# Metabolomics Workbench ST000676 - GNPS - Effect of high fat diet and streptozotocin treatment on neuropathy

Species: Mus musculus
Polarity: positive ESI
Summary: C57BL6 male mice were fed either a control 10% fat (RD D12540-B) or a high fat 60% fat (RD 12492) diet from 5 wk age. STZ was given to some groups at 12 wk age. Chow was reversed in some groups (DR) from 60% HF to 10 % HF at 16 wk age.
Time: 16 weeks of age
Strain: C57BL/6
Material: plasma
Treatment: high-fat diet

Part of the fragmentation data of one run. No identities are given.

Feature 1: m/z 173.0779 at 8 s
173.078 , 1.00 / 113.950 , 0.14 / 154.979 , 0.10 / 89.036 , 0.03 / 131.958 , 0.03 / 114.090 , 0.02 / 71.940 , 0.02 / 131.083 , 0.02
54.942 , 0.01 / 128.045 , 0.01 / 69.962 , 0.01 / 155.071 , 0.01 / 59.062 , 0.01 / 131.095 , 0.01

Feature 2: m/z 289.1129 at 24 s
289.110 , 1.00 / 105.004 , 0.35 / 114.892 , 0.30 / 112.895 , 0.25 / 207.012 , 0.16 / 206.979 , 0.09 / 138.939 , 0.06 / 207.035 , 0.03
186.994 , 0.03 / 61.999 , 0.02 / 191.038 , 0.02 / 116.888 , 0.02 / 109.919 , 0.02 / 214.146 , 0.02

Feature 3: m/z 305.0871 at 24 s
305.089 , 1.00 / 120.977 , 0.49 / 112.896 , 0.27 / 140.936 , 0.16 / 114.893 , 0.13 / 207.016 , 0.09 / 222.988 , 0.09 / 138.937 , 0.08
222.941 , 0.07 / 246.782 , 0.06 / 222.909 , 0.05 / 170.853 , 0.04 / 261.093 , 0.03 / 244.950 , 0.03

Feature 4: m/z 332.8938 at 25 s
136.940 , 1.00 / 234.917 , 0.84 / 332.895 , 0.36

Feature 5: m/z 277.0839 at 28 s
277.083 , 1.00 / 112.895 , 0.28 / 195.038 , 0.02 / 136.939 , 0.01

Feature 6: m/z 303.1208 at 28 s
138.937 , 1.00 / 220.939 , 0.42 / 136.939 , 0.32 / 258.933 , 0.25 / 169.045 , 0.11 / 94.930 , 0.09 / 286.147 , 0.08 / 221.057 , 0.07
268.200 , 0.07 / 218.944 , 0.07 / 204.923 , 0.07 / 122.923 , 0.06 / 250.127 , 0.06 / 204.961 , 0.05

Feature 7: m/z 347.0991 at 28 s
120.966 , 1.00 / 287.076 , 0.84 / 347.097 , 0.52

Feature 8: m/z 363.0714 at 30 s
136.939 , 1.00 / 303.051 , 0.29 / 363.072 , 0.18 / 346.014 , 0.16

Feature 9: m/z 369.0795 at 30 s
369.078 , 1.00 / 301.138 , 0.14 / 287.124 , 0.11 / 287.081 , 0.06 / 279.013 , 0.05 / 105.067 , 0.04 / 325.013 , 0.03 / 309.192 , 0.03
120.968 , 0.03 / 309.064 , 0.03 / 287.054 , 0.03 / 323.001 , 0.02 / 309.096 , 0.02 / 287.149 , 0.02

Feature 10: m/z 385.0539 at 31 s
385.053 , 1.00 / 303.050 , 0.29 / 136.939 , 0.24 / 325.036 , 0.18 / 303.114 , 0.18 / 317.112 , 0.08 / 325.096 , 0.04 / 341.124 , 0.03
324.002 , 0.02 / 325.161 , 0.02 / 367.988 , 0.02 / 120.968 , 0.02 / 367.224 , 0.02 / 326.110 , 0.02

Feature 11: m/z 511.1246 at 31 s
511.125 , 1.00 / 453.164 , 0.46 / 285.031 , 0.16 / 285.143 , 0.14 / 437.194 , 0.08 / 427.137 , 0.08 / 284.971 , 0.06 / 451.082 , 0.06
449.119 , 0.05 / 425.134 , 0.04 / 285.115 , 0.04 / 369.071 , 0.02 / 409.164 , 0.02

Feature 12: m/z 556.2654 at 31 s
425.136 , 1.00 / 556.262 , 0.11 / 497.231 , 0.10 / 170.126 , 0.06 / 494.126 , 0.05 / 330.105 , 0.05 / 277.085 , 0.05 / 278.090 , 0.04

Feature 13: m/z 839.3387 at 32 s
453.166 , 1.00 / 425.135 , 0.60 / 839.339 , 0.12

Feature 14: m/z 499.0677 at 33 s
425.138 , 1.00 / 499.068 , 0.49 / 112.896 , 0.14

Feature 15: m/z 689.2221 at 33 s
425.133 , 1.00 / 689.232 , 0.25 / 437.191 , 0.23 / 453.163 , 0.20 / 409.162 , 0.19 / 410.160 , 0.07 / 411.167 , 0.07

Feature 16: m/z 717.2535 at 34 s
453.167 , 1.00 / 437.193 , 0.21 / 717.258 , 0.16 / 439.202 , 0.09 / 438.195 , 0.08

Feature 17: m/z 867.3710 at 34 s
453.166 , 1.00 / 454.883 , 0.19 / 867.370 , 0.12 / 454.395 , 0.07 / 454.057 , 0.05

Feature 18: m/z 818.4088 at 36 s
415.212 , 1.00 / 432.238 , 0.55 / 387.181 , 0.32 / 818.412 , 0.28 / 404.207 , 0.20 / 119.086 , 0.10 / 281.138 , 0.07

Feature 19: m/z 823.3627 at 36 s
437.193 , 1.00 / 823.368 , 0.35 / 409.162 , 0.25

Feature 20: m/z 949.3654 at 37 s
453.166 , 1.00 / 949.374 , 0.36 / 535.168 , 0.35 / 889.347 , 0.10 / 867.379 , 0.08 / 475.148 , 0.04

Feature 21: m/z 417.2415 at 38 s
119.085 , 1.00 / 120.088 , 0.63 / 121.091 , 0.19 / 135.079 , 0.09 / 136.082 , 0.06

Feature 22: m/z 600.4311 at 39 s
186.220 , 1.00 / 582.320 , 0.31 / 169.191 , 0.20 / 184.072 , 0.19 / 415.215 , 0.15 / 99.117 , 0.11 / 564.313 , 0.10 / 371.227 , 0.09
541.183 , 0.07 / 186.154 , 0.06 / 186.175 , 0.06 / 185.156 , 0.06 / 85.100 , 0.06 / 437.196 , 0.05

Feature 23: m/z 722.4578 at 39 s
263.199 , 1.00 / 308.257 , 0.91 / 722.465 , 0.34 / 454.168 , 0.08 / 453.165 , 0.07 / 415.213 , 0.06

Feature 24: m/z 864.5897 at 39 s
415.214 , 1.00 / 432.237 , 0.80 / 416.214 , 0.54 / 453.168 , 0.49 / 433.243 , 0.46 / 454.169 , 0.40 / 437.194 , 0.29 / 450.224 , 0.28
448.230 , 0.23 / 433.219 , 0.22 / 297.140 , 0.22 / 417.221 , 0.20 / 864.590 , 0.17 / 449.220 , 0.17

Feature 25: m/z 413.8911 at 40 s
397.212 , 1.00 / 119.087 , 0.83 / 263.124 , 0.69 / 397.072 , 0.62 / 133.066 , 0.38 / 134.073 , 0.36 / 263.136 , 0.33 / 120.090 , 0.30
135.075 , 0.30 / 88.113 , 0.19 / 284.175 , 0.17 / 279.273 , 0.17 / 133.084 , 0.16 / 159.085 , 0.09

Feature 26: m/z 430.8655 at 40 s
133.064 , 1.00 / 297.133 , 0.69 / 414.193 , 0.23 / 279.123 , 0.18 / 119.085 , 0.09 / 413.190 , 0.08 / 415.205 , 0.08 / 280.127 , 0.07
414.214 , 0.07 / 264.128 , 0.07 / 120.089 , 0.06 / 263.130 , 0.05 / 135.078 , 0.05 / 147.065 , 0.04

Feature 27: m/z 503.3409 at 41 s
88.113 , 1.00 / 89.116 , 0.24 / 415.210 , 0.05

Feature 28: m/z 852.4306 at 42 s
438.197 , 1.00 / 437.193 , 1.00

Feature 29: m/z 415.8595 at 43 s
119.086 , 1.00 / 120.089 , 0.56 / 135.080 , 0.13 / 136.083 , 0.07 / 282.141 , 0.05

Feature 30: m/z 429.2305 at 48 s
429.232 , 1.00 / 119.085 , 0.40 / 133.101 , 0.34 / 313.118 , 0.18 / 369.181 , 0.18 / 135.080 , 0.05 / 257.058 , 0.04 / 281.143 , 0.03
69.041 , 0.03 / 105.071 , 0.03 / 149.094 , 0.03 / 59.065 , 0.02 / 147.078 , 0.02 / 309.168 , 0.02

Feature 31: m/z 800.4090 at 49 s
415.212 , 1.00 / 369.183 , 0.56 / 800.417 , 0.35 / 386.210 , 0.31 / 432.238 , 0.29 / 313.120 , 0.09 / 119.086 , 0.08 / 281.137 , 0.06

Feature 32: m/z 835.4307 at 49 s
421.218 , 1.00 / 437.191 , 0.36 / 420.198 , 0.05

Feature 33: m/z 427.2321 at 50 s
427.234 , 1.00 / 59.062 , 0.24 / 410.319 , 0.06 / 284.179 , 0.02 / 324.324 , 0.02 / 119.085 , 0.01

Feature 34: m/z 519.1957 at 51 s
437.192 , 1.00 / 519.196 , 0.25 / 459.173 , 0.25 / 416.212 , 0.10 / 502.284 , 0.05

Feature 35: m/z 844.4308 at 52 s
415.211 , 1.00 / 413.196 , 0.75 / 844.427 , 0.45 / 430.221 , 0.33 / 432.234 , 0.27 / 279.121 , 0.25 / 438.196 , 0.14 / 437.184 , 0.11
453.171 , 0.10 / 119.085 , 0.09 / 263.125 , 0.09 / 281.136 , 0.08 / 454.161 , 0.05 / 454.184 , 0.05

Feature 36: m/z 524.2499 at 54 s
451.164 , 1.00 / 524.254 , 0.19 / 395.102 , 0.18 / 331.130 , 0.11 / 507.227 , 0.09 / 433.150 , 0.08 / 387.192 , 0.08 / 377.091 , 0.04

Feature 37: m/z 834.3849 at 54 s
419.180 , 1.00 / 420.188 , 0.94 / 437.195 , 0.29 / 438.197 , 0.28 / 435.155 , 0.08 / 436.150 , 0.05 / 421.204 , 0.05

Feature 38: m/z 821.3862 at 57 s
437.192 , 1.00 / 407.181 , 0.87 / 821.385 , 0.69 / 453.167 , 0.22 / 423.162 , 0.07

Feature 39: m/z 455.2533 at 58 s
455.253 , 1.00 / 59.063 , 0.27

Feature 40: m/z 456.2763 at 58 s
59.063 , 1.00 / 88.114 , 0.53 / 119.086 , 0.35 / 439.245 , 0.23 / 156.136 , 0.20 / 261.111 , 0.16 / 396.240 , 0.15 / 60.064 , 0.10
421.262 , 0.09 / 133.065 , 0.07 / 263.132 , 0.06 / 157.099 , 0.06 / 439.192 , 0.06 / 439.333 , 0.06

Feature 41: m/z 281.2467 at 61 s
151.028 , 1.00 / 150.026 , 0.81 / 149.023 , 0.68 / 281.246 , 0.23 / 207.091 , 0.23 / 133.064 , 0.15 / 206.088 , 0.09 / 263.236 , 0.08
121.028 , 0.06 / 245.227 , 0.05 / 122.030 , 0.05 / 180.977 , 0.05 / 57.072 , 0.04

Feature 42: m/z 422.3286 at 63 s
422.325 , 1.00 / 405.157 , 0.23 / 349.098 , 0.18 / 293.037 , 0.05 / 175.014 , 0.03 / 387.330 , 0.03 / 85.033 , 0.02 / 327.036 , 0.02
405.357 , 0.02 / 195.117 , 0.01 / 95.084 , 0.01 / 390.264 , 0.01 / 60.086 , 0.01 / 85.026 , 0.01

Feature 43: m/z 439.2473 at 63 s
119.084 , 1.00 / 439.246 , 0.75 / 261.110 , 0.56 / 133.066 , 0.11 / 111.042 , 0.07 / 338.207 , 0.07 / 305.186 , 0.05 / 263.126 , 0.04

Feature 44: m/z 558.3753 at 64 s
558.374 , 1.00 / 102.127 , 0.23 / 499.208 , 0.05 / 144.110 , 0.05 / 101.109 , 0.04 / 541.279 , 0.04 / 274.275 , 0.03 / 59.063 , 0.02
541.358 , 0.02 / 541.376 , 0.02 / 301.135 , 0.02 / 523.347 , 0.02 / 419.177 , 0.02 / 541.399 , 0.01

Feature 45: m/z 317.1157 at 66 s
317.114 , 1.00 / 282.251 , 0.61 / 300.261 , 0.36 / 264.240 , 0.11 / 246.230 , 0.05 / 256.961 , 0.04 / 281.247 , 0.03 / 254.256 , 0.03
299.261 , 0.03

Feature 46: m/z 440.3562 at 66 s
440.350 , 1.00 / 423.334 , 0.40 / 283.173 , 0.20 / 423.243 , 0.09 / 180.978 , 0.09 / 133.086 , 0.07 / 89.062 , 0.07 / 198.993 , 0.06
177.112 , 0.05 / 119.090 , 0.05 / 120.089 , 0.05 / 399.235 , 0.04 / 399.099 , 0.03 / 289.147 , 0.03

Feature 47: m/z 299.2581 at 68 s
281.245 , 1.00 / 299.254 , 0.75 / 187.001 , 0.54 / 130.938 , 0.46 / 243.065 , 0.18 / 263.238 , 0.15 / 96.949 , 0.11 / 245.233 , 0.10
179.146 , 0.09 / 123.114 , 0.08 / 149.129 , 0.07 / 282.163 , 0.07 / 155.142 , 0.06 / 67.058 , 0.06

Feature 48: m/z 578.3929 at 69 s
520.339 , 1.00 / 184.073 , 0.36 / 578.392 , 0.20

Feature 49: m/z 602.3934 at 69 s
544.339 , 1.00 / 184.073 , 0.26 / 602.390 , 0.16 / 526.328 , 0.04

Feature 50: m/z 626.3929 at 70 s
568.338 , 1.00 / 626.392 , 0.15 / 184.073 , 0.14 / 550.328 , 0.07

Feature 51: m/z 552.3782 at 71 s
494.323 , 1.00 / 552.370 , 0.13 / 184.073 , 0.12 / 476.309 , 0.05

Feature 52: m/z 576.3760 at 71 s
518.321 , 1.00 / 576.374 , 0.12 / 184.071 , 0.11 / 559.394 , 0.06 / 517.286 , 0.06 / 104.108 , 0.05 / 546.779 , 0.04 / 559.290 , 0.04
500.320 , 0.04

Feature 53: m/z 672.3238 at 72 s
590.323 , 1.00 / 672.324 , 0.88 / 531.245 , 0.35 / 655.319 , 0.24 / 509.204 , 0.23 / 612.304 , 0.19

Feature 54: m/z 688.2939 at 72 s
688.298 , 1.00 / 606.294 , 0.83 / 590.324 , 0.65 / 604.296 , 0.26 / 585.183 , 0.22 / 547.223 , 0.22 / 542.335 , 0.19 / 531.246 , 0.15
585.207 , 0.10 / 385.276 , 0.08 / 670.336 , 0.07 / 628.247 , 0.07 / 628.282 , 0.07 / 274.276 , 0.06

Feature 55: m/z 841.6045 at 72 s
568.338 , 1.00 / 543.323 , 0.15 / 590.320 , 0.12 / 841.593 , 0.12 / 542.323 , 0.11 / 591.315 , 0.06 / 566.332 , 0.06 / 184.071 , 0.05
566.306 , 0.04 / 507.251 , 0.04

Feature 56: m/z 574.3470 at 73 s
574.345 , 1.00 / 279.161 , 0.28 / 515.271 , 0.27 / 205.088 , 0.09 / 149.021 , 0.08 / 558.285 , 0.06 / 391.272 , 0.05 / 104.108 , 0.04
542.328 , 0.04 / 566.330 , 0.03 / 542.304 , 0.03 / 559.293 , 0.02 / 558.304 , 0.02 / 184.076 , 0.02

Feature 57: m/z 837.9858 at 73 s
566.314 , 1.00 / 837.980 , 0.73 / 590.322 , 0.68 / 542.316 , 0.55 / 531.250 , 0.25 / 507.244 , 0.19 / 567.326 , 0.16 / 591.328 , 0.12
568.329 , 0.11 / 483.252 , 0.09 / 484.258 , 0.07 / 544.345 , 0.05 / 543.331 , 0.05

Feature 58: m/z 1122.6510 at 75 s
1122.647 , 1.00 / 1064.670 , 0.71 / 1111.667 , 0.19 / 1109.659 , 0.11 / 590.318 , 0.11 / 1110.651 , 0.10 / 1087.705 , 0.08 / 566.320 , 0.07
568.333 , 0.07 / 591.326 , 0.06 / 1087.649 , 0.06 / 542.325 , 0.04 / 1063.659 , 0.04 / 1110.680 , 0.03

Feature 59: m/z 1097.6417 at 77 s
1097.642 , 1.00 / 1039.669 , 0.93 / 1085.649 , 0.32 / 542.321 , 0.17 / 566.321 , 0.14 / 544.339 , 0.12 / 1061.653 , 0.11 / 520.338 , 0.10
590.320 , 0.10 / 1086.666 , 0.08 / 568.335 , 0.08

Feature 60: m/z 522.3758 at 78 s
184.073 , 1.00 / 504.334 , 0.58 / 185.076 , 0.46 / 186.078 , 0.34 / 104.107 , 0.19 / 105.110 , 0.07 / 124.999 , 0.05 / 520.681 , 0.05
